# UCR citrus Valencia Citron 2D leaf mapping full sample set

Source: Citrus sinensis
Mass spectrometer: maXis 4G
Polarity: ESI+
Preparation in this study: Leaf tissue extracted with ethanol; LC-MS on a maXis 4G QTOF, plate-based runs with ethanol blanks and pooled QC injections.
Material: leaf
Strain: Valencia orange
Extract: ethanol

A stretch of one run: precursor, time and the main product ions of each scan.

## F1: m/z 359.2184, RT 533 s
BEGIN PEAKS
109.0287 = 4798
218.0095 = 6304
259.0954 = 4246
259.1947 = 4246
276.9237 = 4798
277.0918 = 3563
279.9431 = 4522
286.0053 = 5069
308.0156 = 4386
314.9038 = 3563
315.0160 = 4522
323.2165 = 4934
339.2194 = 3699
341.2066 = 9999
END PEAKS

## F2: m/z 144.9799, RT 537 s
BEGIN PEAKS
84.9571 = 1239
103.9478 = 691
121.9645 = 9999
122.0256 = 1210
123.9614 = 835
131.9602 = 2651
144.9795 = 2276
END PEAKS

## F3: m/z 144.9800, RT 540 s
BEGIN PEAKS
85.0371 = 949
114.9549 = 1460
121.9630 = 9999
122.9664 = 438
123.9608 = 620
131.9601 = 3393
144.9810 = 4233
END PEAKS

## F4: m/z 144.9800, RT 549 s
BEGIN PEAKS
85.9592 = 1050
102.9690 = 548
121.9642 = 9999
123.9623 = 1278
131.9630 = 3059
144.9778 = 7304
END PEAKS

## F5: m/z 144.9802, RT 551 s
BEGIN PEAKS
81.0696 = 429
84.9562 = 923
102.0723 = 579
121.9645 = 9999
122.0089 = 644
131.9589 = 1846
144.9785 = 5986
END PEAKS

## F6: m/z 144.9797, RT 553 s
BEGIN PEAKS
121.9643 = 9999
122.9595 = 473
123.9622 = 945
131.9603 = 1119
144.9785 = 4304
END PEAKS

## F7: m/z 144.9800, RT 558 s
BEGIN PEAKS
84.9618 = 1021
102.9346 = 601
104.0418 = 571
121.9638 = 9999
122.0002 = 931
123.9506 = 931
131.9624 = 991
144.9815 = 3664
END PEAKS

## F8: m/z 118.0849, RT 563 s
BEGIN PEAKS
90.9469 = 1058
105.5059 = 897
118.0845 = 9999
END PEAKS

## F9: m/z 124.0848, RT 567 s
BEGIN PEAKS
105.9425 = 710
124.0852 = 9999
END PEAKS

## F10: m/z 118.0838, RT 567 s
BEGIN PEAKS
76.9287 = 1025
94.9407 = 1681
118.0847 = 9999
END PEAKS

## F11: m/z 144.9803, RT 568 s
BEGIN PEAKS
84.9589 = 1756
85.9610 = 1171
98.9864 = 1261
121.9647 = 9999
123.9621 = 1756
131.9582 = 3288
133.9575 = 1216
140.0200 = 540
144.9792 = 7748
END PEAKS

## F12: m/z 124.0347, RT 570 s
BEGIN PEAKS
80.0263 = 1796
80.0467 = 1484
84.0394 = 3046
88.0024 = 2500
97.0100 = 2265
98.9827 = 2733
103.0065 = 1719
107.0101 = 1875
109.0185 = 1562
118.0158 = 1875
118.0340 = 3046
120.0773 = 1094
121.9645 = 3983
124.0337 = 9999
END PEAKS

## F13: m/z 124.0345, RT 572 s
BEGIN PEAKS
83.0412 = 1948
116.9699 = 4155
124.0365 = 9999
END PEAKS

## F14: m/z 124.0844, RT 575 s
BEGIN PEAKS
109.9332 = 484
124.0844 = 9999
END PEAKS

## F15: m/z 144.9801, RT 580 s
BEGIN PEAKS
84.9554 = 723
102.9699 = 755
103.0422 = 566
121.9621 = 9999
123.9589 = 881
131.9583 = 1636
144.9793 = 4843
END PEAKS

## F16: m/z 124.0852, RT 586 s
BEGIN PEAKS
100.9409 = 1434
102.9421 = 861
106.9386 = 1025
113.9686 = 1025
116.9664 = 697
124.0838 = 9999
END PEAKS

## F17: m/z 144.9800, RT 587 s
BEGIN PEAKS
102.9692 = 716
116.0014 = 666
121.9628 = 9999
123.9607 = 741
131.9570 = 1357
133.9606 = 469
144.9791 = 1383
END PEAKS

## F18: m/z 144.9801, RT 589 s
BEGIN PEAKS
85.0355 = 456
114.9523 = 456
121.9643 = 9999
123.9628 = 674
131.9599 = 2202
144.9799 = 2182
END PEAKS

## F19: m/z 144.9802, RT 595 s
BEGIN PEAKS
84.9537 = 467
103.9487 = 486
121.9647 = 9999
131.9613 = 2802
133.9529 = 449
144.9782 = 5961
END PEAKS

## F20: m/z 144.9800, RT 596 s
BEGIN PEAKS
121.9638 = 9999
122.9678 = 435
123.9625 = 1421
131.9590 = 1174
144.9787 = 3806
END PEAKS

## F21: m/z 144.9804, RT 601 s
BEGIN PEAKS
99.9801 = 416
104.0437 = 831
121.9351 = 675
121.9651 = 9999
122.9614 = 442
131.9592 = 2832
133.9492 = 727
144.9793 = 7040
END PEAKS

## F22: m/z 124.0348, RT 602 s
BEGIN PEAKS
82.9260 = 848
83.0553 = 1582
107.0594 = 1130
124.0359 = 9999
END PEAKS

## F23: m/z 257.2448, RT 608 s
BEGIN PEAKS
85.0994 = 771
89.0564 = 970
101.0957 = 1119
103.0729 = 821
111.0815 = 696
124.0859 = 696
145.1198 = 945
153.1256 = 771
155.9813 = 895
176.0540 = 796
192.8781 = 821
240.2406 = 721
245.1516 = 721
257.2456 = 9999
END PEAKS

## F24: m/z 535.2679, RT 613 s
BEGIN PEAKS
331.1942 = 428
354.2965 = 535
374.8999 = 428
405.1859 = 493
433.1769 = 664
434.2419 = 707
437.2430 = 664
447.2126 = 1242
447.2674 = 685
461.2285 = 707
508.2073 = 514
526.7897 = 471
532.3357 = 493
535.2695 = 9999
END PEAKS

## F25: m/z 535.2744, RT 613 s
BEGIN PEAKS
193.9993 = 4465
293.1682 = 6069
295.1801 = 6251
318.2187 = 5537
403.1735 = 4465
405.2047 = 7502
419.2203 = 7144
433.2283 = 9999
434.2504 = 5713
435.2386 = 4465
447.2221 = 7678
472.8585 = 5000
491.0592 = 5537
507.2796 = 5892
END PEAKS

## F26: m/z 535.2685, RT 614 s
BEGIN PEAKS
117.0161 = 453
155.0617 = 536
193.0465 = 474
224.0939 = 577
249.8958 = 598
251.1784 = 453
263.1565 = 474
397.8453 = 515
409.0375 = 495
434.2106 = 453
435.2496 = 1793
436.2994 = 412
533.0015 = 433
535.2670 = 9999
END PEAKS

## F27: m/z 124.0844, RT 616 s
BEGIN PEAKS
123.9602 = 1121
124.0364 = 1682
124.0840 = 9999
END PEAKS

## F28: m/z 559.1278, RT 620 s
BEGIN PEAKS
179.1083 = 388
223.0633 = 349
225.0584 = 524
299.0479 = 563
372.1143 = 369
373.0974 = 427
498.7081 = 466
499.2473 = 641
504.2894 = 427
510.0047 = 679
514.9525 = 466
519.2139 = 466
527.0488 = 544
559.1278 = 9999
END PEAKS

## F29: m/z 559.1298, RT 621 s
BEGIN PEAKS
180.1078 = 176
223.0658 = 341
225.0526 = 234
277.1835 = 390
279.9235 = 185
293.9653 = 312
299.0740 = 263
340.8634 = 176
357.0613 = 351
371.1017 = 283
499.0426 = 224
506.1622 = 224
547.4627 = 263
559.1303 = 9999
END PEAKS

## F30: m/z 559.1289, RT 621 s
BEGIN PEAKS
115.0857 = 301
185.0573 = 260
223.0544 = 301
270.9797 = 281
338.1044 = 281
363.1829 = 239
371.1031 = 457
372.0875 = 291
373.0974 = 281
401.7957 = 270
490.1788 = 239
554.2102 = 270
557.2802 = 260
559.1311 = 9999
END PEAKS

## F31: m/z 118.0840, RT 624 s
BEGIN PEAKS
76.0364 = 767
76.9322 = 712
94.9413 = 1069
118.0843 = 9999
END PEAKS

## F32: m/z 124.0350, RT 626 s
BEGIN PEAKS
97.0336 = 1999
100.9397 = 2615
124.0340 = 9999
END PEAKS

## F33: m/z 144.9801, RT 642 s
BEGIN PEAKS
121.9646 = 9999
123.9630 = 710
131.9597 = 2447
133.9580 = 583
144.9787 = 6738
END PEAKS

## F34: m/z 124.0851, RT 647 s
BEGIN PEAKS
101.9454 = 413
115.9589 = 801
124.0849 = 9999
END PEAKS

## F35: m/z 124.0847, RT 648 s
BEGIN PEAKS
83.0560 = 582
102.9555 = 333
124.0851 = 9999
END PEAKS

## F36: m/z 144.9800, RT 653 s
BEGIN PEAKS
121.9640 = 9999
123.9632 = 771
131.9598 = 2253
144.9790 = 3264
END PEAKS

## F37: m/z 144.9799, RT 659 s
BEGIN PEAKS
102.8926 = 404
121.9639 = 9999
131.9597 = 1886
144.9789 = 1761
END PEAKS

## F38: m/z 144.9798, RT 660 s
BEGIN PEAKS
121.9637 = 9999
123.9635 = 732
131.9590 = 2015
133.9580 = 486
144.9781 = 3159
END PEAKS

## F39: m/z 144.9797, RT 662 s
BEGIN PEAKS
121.9647 = 9999
123.9629 = 1072
131.9592 = 2863
132.9484 = 578
144.9799 = 5541
END PEAKS

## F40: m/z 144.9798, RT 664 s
BEGIN PEAKS
121.0033 = 471
121.9637 = 9999
122.9648 = 426
131.9582 = 1897
144.9801 = 3735
END PEAKS

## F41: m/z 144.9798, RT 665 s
BEGIN PEAKS
121.9635 = 9999
123.9600 = 564
131.9578 = 3274
144.9804 = 4116
END PEAKS

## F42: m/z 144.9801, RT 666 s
BEGIN PEAKS
121.9643 = 9999
123.9684 = 416
131.9596 = 1799
133.9538 = 526
144.9787 = 1334
END PEAKS

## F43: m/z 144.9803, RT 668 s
BEGIN PEAKS
85.0365 = 540
121.9638 = 9999
123.9634 = 1415
131.9596 = 4087
144.9786 = 7231
END PEAKS

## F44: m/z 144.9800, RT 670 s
BEGIN PEAKS
121.9628 = 9999
131.9594 = 4340
133.9579 = 818
144.9806 = 3772
END PEAKS

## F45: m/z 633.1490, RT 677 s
BEGIN PEAKS
98.9131 = 465
216.0008 = 465
225.0526 = 1091
255.1209 = 483
283.0474 = 715
301.0679 = 501
357.0801 = 572
373.1010 = 1109
374.0834 = 572
402.3219 = 447
430.0972 = 608
448.1284 = 537
629.5411 = 465
633.1508 = 9999
END PEAKS

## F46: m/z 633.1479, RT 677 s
BEGIN PEAKS
197.0785 = 243
221.1053 = 210
223.0640 = 236
225.0317 = 282
227.0235 = 177
243.9940 = 204
344.0558 = 164
357.0601 = 315
372.0915 = 223
373.1059 = 479
375.1013 = 164
442.8601 = 223
446.1241 = 289
633.1478 = 9999
END PEAKS

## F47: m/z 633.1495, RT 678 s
BEGIN PEAKS
82.9400 = 295
210.0145 = 269
248.9947 = 410
283.0529 = 269
299.0770 = 320
342.1243 = 474
356.0581 = 372
373.0883 = 346
376.0840 = 295
447.1335 = 372
502.7494 = 346
503.8329 = 282
516.4064 = 269
633.1503 = 9999
END PEAKS

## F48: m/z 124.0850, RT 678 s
BEGIN PEAKS
115.9571 = 555
118.9722 = 247
124.0856 = 9999
END PEAKS

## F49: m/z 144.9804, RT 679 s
BEGIN PEAKS
121.9645 = 9999
123.9630 = 1043
131.9584 = 2490
144.9801 = 3012
END PEAKS

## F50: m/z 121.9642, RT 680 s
BEGIN PEAKS
98.9439 = 1256
121.9637 = 9999
END PEAKS

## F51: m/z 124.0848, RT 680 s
BEGIN PEAKS
123.0318 = 583
123.0847 = 1816
123.9611 = 1278
124.0385 = 1950
124.0854 = 9999
END PEAKS

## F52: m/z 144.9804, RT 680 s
BEGIN PEAKS
121.9642 = 9999
123.9615 = 1255
131.9592 = 3659
144.9792 = 5746
END PEAKS

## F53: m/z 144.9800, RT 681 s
BEGIN PEAKS
121.9631 = 9999
123.9638 = 931
131.9595 = 2566
133.9563 = 608
144.9810 = 3794
END PEAKS

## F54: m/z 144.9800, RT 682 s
BEGIN PEAKS
121.9639 = 9999
131.9598 = 2636
132.9629 = 552
144.9791 = 3340
END PEAKS

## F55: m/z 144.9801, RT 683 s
BEGIN PEAKS
85.0398 = 435
121.9640 = 9999
123.9607 = 1052
131.9600 = 4038
144.9808 = 3310
END PEAKS

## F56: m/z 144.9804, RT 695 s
BEGIN PEAKS
121.9646 = 9999
123.9605 = 606
131.9596 = 2043
144.9799 = 2649
END PEAKS

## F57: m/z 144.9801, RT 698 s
BEGIN PEAKS
121.9635 = 9999
123.9636 = 459
131.9606 = 2959
133.9558 = 459
144.9784 = 3857
END PEAKS

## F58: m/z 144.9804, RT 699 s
BEGIN PEAKS
121.9638 = 9999
122.9632 = 420
123.9613 = 1753
131.9595 = 1781
144.9804 = 5351
END PEAKS

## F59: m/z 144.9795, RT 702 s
BEGIN PEAKS
121.9637 = 9999
123.9626 = 797
131.9602 = 2088
144.9791 = 3972
END PEAKS

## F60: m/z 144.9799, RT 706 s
BEGIN PEAKS
121.9644 = 9999
123.9620 = 656
131.9581 = 1795
144.9807 = 3051
END PEAKS

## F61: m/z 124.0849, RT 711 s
BEGIN PEAKS
123.0666 = 194
123.0863 = 495
123.9607 = 1616
124.0325 = 1122
124.0843 = 9999
END PEAKS

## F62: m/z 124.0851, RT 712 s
BEGIN PEAKS
115.9609 = 349
124.0849 = 9999
END PEAKS

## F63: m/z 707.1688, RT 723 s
BEGIN PEAKS
107.9672 = 221
168.0886 = 294
263.2282 = 245
285.0105 = 237
301.0586 = 417
328.9144 = 294
357.0678 = 278
371.1045 = 352
371.8083 = 229
373.0996 = 376
446.1488 = 221
447.1260 = 368
700.5112 = 221
707.1717 = 9999
END PEAKS

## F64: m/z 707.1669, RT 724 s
BEGIN PEAKS
87.9760 = 226
195.9682 = 394
207.0310 = 243
283.0533 = 268
324.1930 = 335
355.0616 = 276
361.0323 = 251
371.0943 = 360
372.1010 = 276
373.1013 = 494
429.1067 = 226
445.1350 = 268
447.1246 = 301
707.1688 = 9999
END PEAKS

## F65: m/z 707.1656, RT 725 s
BEGIN PEAKS
184.8869 = 468
209.0965 = 420
215.2625 = 355
283.0554 = 436
298.0798 = 355
299.0629 = 630
372.0999 = 372
429.0805 = 517
431.0833 = 404
432.0833 = 355
437.6960 = 420
617.8480 = 404
643.9319 = 452
707.1670 = 9999
END PEAKS

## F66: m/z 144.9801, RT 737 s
BEGIN PEAKS
121.9639 = 9999
123.9623 = 467
131.9588 = 1523
144.9787 = 3366
END PEAKS

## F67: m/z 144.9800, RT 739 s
BEGIN PEAKS
121.9640 = 9999
131.9599 = 2331
144.9786 = 2668
END PEAKS

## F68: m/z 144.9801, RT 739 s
BEGIN PEAKS
121.9636 = 9999
131.9605 = 2259
144.9803 = 3967
END PEAKS

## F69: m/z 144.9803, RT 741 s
BEGIN PEAKS
121.9644 = 9999
123.9656 = 504
131.9595 = 2193
144.9801 = 3813
END PEAKS

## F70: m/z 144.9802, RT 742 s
BEGIN PEAKS
121.9639 = 9999
123.9640 = 485
131.9597 = 2185
144.9807 = 3337
END PEAKS

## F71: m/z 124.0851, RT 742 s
BEGIN PEAKS
83.0594 = 363
92.9213 = 58
93.0691 = 121
115.9669 = 184
116.9674 = 121
124.0849 = 9999
END PEAKS

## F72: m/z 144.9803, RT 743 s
BEGIN PEAKS
121.9642 = 9999
123.9636 = 900
131.9596 = 2153
144.9803 = 3259
END PEAKS

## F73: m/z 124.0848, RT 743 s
BEGIN PEAKS
83.0579 = 222
100.9467 = 154
107.0603 = 93
124.0849 = 9999
END PEAKS

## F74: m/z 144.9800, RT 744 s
BEGIN PEAKS
121.9635 = 9999
123.9617 = 950
131.9606 = 2285
144.9805 = 2242
END PEAKS

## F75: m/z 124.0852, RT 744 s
BEGIN PEAKS
83.0554 = 267
124.0848 = 9999
END PEAKS

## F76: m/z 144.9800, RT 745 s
BEGIN PEAKS
121.9638 = 9999
123.9614 = 660
131.9598 = 2287
144.9797 = 2419
END PEAKS

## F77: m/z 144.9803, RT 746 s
BEGIN PEAKS
121.9638 = 9999
123.9624 = 444
131.9604 = 1925
144.9809 = 3039
END PEAKS

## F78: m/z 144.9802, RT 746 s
BEGIN PEAKS
121.9643 = 9999
123.9620 = 882
131.9599 = 2024
144.9799 = 3596
END PEAKS

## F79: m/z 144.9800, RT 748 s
BEGIN PEAKS
121.9635 = 9999
123.9629 = 1161
131.9590 = 3322
144.9802 = 4265
END PEAKS

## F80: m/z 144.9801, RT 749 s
BEGIN PEAKS
121.9640 = 9999
123.9629 = 928
131.9597 = 1632
144.9806 = 3781
END PEAKS

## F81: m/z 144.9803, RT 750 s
BEGIN PEAKS
121.9642 = 9999
123.9627 = 917
131.9604 = 2451
144.9808 = 3554
END PEAKS

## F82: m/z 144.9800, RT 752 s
BEGIN PEAKS
121.9637 = 9999
123.9624 = 817
131.9589 = 1859
144.9797 = 3840
END PEAKS

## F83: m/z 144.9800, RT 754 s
BEGIN PEAKS
121.9639 = 9999
123.9606 = 535
131.9606 = 1566
144.9802 = 3427
END PEAKS

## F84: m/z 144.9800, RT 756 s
BEGIN PEAKS
121.9636 = 9999
123.9616 = 1432
131.9598 = 3020
144.9809 = 4170
END PEAKS

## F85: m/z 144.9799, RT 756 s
BEGIN PEAKS
121.9638 = 9999
123.9622 = 518
131.9584 = 1764
144.9802 = 4333
END PEAKS

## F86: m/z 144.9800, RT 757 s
BEGIN PEAKS
121.9637 = 9999
123.9626 = 479
131.9607 = 1745
144.9799 = 3781
END PEAKS

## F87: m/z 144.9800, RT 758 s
BEGIN PEAKS
121.9639 = 9999
123.9627 = 632
131.9601 = 2059
144.9809 = 2380
END PEAKS

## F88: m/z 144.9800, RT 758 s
BEGIN PEAKS
121.9639 = 9999
123.9605 = 500
131.9603 = 1872
144.9798 = 2829
END PEAKS

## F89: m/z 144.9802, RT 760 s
BEGIN PEAKS
121.9642 = 9999
123.9617 = 1249
131.9597 = 1669
144.9807 = 2719
END PEAKS

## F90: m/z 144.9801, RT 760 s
BEGIN PEAKS
121.9636 = 9999
123.9616 = 569
131.9597 = 2536
144.9799 = 3213
END PEAKS

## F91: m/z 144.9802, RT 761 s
BEGIN PEAKS
121.9642 = 9999
123.9608 = 567
131.9596 = 2717
144.9798 = 3896
END PEAKS
